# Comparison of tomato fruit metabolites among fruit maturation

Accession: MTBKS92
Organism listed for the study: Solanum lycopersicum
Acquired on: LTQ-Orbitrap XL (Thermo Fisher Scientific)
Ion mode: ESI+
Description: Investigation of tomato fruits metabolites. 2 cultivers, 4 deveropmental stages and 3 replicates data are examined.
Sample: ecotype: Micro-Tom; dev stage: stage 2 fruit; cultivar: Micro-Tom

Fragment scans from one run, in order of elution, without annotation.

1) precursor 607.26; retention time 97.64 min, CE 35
(396.08, 5)
(607.05, 999)

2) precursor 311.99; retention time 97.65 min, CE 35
(269.63, 26)
(311.71, 999)

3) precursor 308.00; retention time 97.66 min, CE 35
(265.73, 24)
(307.67, 999)

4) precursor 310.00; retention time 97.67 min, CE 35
(267.66, 27)
(281.82, 5)
(309.70, 999)

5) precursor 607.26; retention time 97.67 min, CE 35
(607.01, 999)

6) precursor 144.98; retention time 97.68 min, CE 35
(126.87, 1)
(144.59, 999)

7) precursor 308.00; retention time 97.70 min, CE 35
(265.67, 24)
(307.75, 999)

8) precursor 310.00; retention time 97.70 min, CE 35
(267.65, 25)
(309.68, 999)

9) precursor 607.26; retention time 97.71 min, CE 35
(607.00, 999)

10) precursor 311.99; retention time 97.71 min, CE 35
(269.68, 21)
(311.69, 999)

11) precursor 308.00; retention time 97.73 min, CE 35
(265.63, 23)
(307.70, 999)

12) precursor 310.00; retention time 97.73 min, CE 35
(267.69, 25)
(309.69, 999)

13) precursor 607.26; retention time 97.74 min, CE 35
(607.04, 999)

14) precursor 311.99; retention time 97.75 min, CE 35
(269.63, 27)
(311.71, 999)

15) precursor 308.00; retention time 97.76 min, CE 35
(265.67, 25)
(307.72, 999)

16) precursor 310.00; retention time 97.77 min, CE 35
(267.73, 31)
(281.79, 6)
(309.71, 999)

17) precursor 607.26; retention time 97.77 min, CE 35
(607.02, 999)

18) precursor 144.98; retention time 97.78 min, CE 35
(127.14, 1)
(144.59, 999)

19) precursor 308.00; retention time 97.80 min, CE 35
(265.80, 24)
(307.71, 999)

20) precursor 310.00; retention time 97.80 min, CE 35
(267.68, 26)
(309.71, 999)

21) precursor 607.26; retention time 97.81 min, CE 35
(396.00, 5)
(607.08, 999)

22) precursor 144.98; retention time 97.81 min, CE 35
(127.99, 1)
(144.61, 999)

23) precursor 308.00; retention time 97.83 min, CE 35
(265.69, 27)
(279.78, 3)
(307.66, 999)

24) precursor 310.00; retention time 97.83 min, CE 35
(267.62, 23)
(268.65, 10)
(309.67, 999)

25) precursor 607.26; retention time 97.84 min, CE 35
(607.05, 999)

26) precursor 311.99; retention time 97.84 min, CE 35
(269.68, 28)
(270.76, 11)
(311.70, 999)

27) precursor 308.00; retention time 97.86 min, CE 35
(265.71, 25)
(307.69, 999)

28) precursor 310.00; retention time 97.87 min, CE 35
(267.69, 28)
(268.73, 13)
(281.90, 4)
(289.10, 4)
(309.66, 999)

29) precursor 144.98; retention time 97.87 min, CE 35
(126.97, 1)
(144.60, 999)

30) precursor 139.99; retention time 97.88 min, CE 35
(139.76, 999)

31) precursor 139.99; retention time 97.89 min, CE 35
(139.63, 999)

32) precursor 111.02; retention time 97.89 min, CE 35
(98.94, 1)
(110.63, 999)

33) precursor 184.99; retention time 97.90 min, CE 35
(143.10, 1)
(148.86, 1)
(184.59, 999)

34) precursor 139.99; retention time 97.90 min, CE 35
(72.72, 151)
(85.82, 270)
(97.65, 999)
(111.80, 515)
(112.50, 142)
(116.93, 102)
(120.72, 215)
(132.95, 649)

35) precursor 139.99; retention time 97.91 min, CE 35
(109.86, 1)
(139.73, 999)

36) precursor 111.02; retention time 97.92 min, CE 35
(110.63, 999)

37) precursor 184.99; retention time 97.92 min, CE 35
(140.16, 262)
(158.82, 220)
(166.99, 999)

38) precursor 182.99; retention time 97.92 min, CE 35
(141.74, 999)

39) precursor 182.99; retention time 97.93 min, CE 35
(141.71, 999)

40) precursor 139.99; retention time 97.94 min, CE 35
(118.90, 1)
(139.76, 999)

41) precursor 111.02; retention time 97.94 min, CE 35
(68.91, 5)
(111.31, 999)

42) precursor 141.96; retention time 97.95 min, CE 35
(112.92, 1)
(116.99, 1)
(141.73, 999)

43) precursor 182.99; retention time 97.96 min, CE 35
(141.61, 999)

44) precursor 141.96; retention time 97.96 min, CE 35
(132.95, 1)
(141.63, 999)

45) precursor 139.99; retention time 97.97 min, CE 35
(121.98, 999)

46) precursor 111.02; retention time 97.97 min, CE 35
(98.98, 14)
(111.31, 999)

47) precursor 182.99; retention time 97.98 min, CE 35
(141.10, 80)
(141.74, 999)

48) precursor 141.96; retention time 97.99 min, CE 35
(139.05, 1)
(141.73, 999)

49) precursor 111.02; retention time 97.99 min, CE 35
(98.98, 1)
(101.93, 1)
(110.67, 999)

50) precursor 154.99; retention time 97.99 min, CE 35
(134.14, 1)
(138.85, 1)
(154.60, 999)

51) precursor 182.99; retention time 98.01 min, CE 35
(141.62, 999)

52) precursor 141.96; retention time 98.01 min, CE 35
(121.14, 1)
(141.70, 999)

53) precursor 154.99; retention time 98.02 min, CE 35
(94.91, 1)
(138.89, 1)
(139.88, 1)
(152.07, 1)
(154.62, 999)

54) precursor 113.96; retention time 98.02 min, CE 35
(113.75, 999)

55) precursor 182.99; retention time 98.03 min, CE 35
(141.70, 19)
(182.59, 999)

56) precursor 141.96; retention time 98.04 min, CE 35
(100.98, 1)
(111.85, 1)
(120.98, 1)
(141.77, 999)

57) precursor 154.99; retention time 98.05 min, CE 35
(137.15, 1)
(154.60, 999)

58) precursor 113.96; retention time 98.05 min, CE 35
(105.02, 1)
(113.65, 999)

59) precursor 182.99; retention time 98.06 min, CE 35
(141.70, 17)
(182.60, 999)

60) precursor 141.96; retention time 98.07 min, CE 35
(101.90, 1)
(112.87, 1)
(123.84, 1)
(141.75, 999)

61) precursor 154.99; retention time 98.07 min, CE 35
(96.98, 1)
(108.88, 1)
(154.63, 999)

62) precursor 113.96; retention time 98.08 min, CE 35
(113.69, 999)

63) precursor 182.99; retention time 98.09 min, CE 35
(141.58, 999)

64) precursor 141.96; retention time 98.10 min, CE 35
(111.95, 1)
(141.78, 999)

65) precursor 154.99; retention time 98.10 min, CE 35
(108.94, 1)
(130.83, 1)
(137.12, 1)
(138.98, 1)
(141.83, 1)
(154.75, 999)

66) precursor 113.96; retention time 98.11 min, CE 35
(113.71, 999)

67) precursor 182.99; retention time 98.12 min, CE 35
(141.69, 999)
(162.20, 86)
(164.99, 50)

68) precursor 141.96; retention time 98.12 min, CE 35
(112.88, 1)
(113.93, 1)
(130.92, 1)
(138.92, 1)
(141.71, 999)

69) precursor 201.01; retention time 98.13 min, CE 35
(154.79, 999)

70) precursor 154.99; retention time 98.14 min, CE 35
(70.89, 1)
(94.86, 1)
(96.88, 1)
(108.90, 1)
(131.92, 1)
(139.06, 1)
(152.84, 1)
(154.63, 999)

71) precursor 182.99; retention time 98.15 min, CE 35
(141.59, 999)

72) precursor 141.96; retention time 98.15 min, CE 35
(132.90, 1)
(141.72, 999)

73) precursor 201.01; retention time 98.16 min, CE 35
(154.69, 999)

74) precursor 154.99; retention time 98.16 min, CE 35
(108.85, 1)
(113.06, 1)
(128.84, 1)
(134.18, 1)
(152.81, 1)
(154.62, 999)
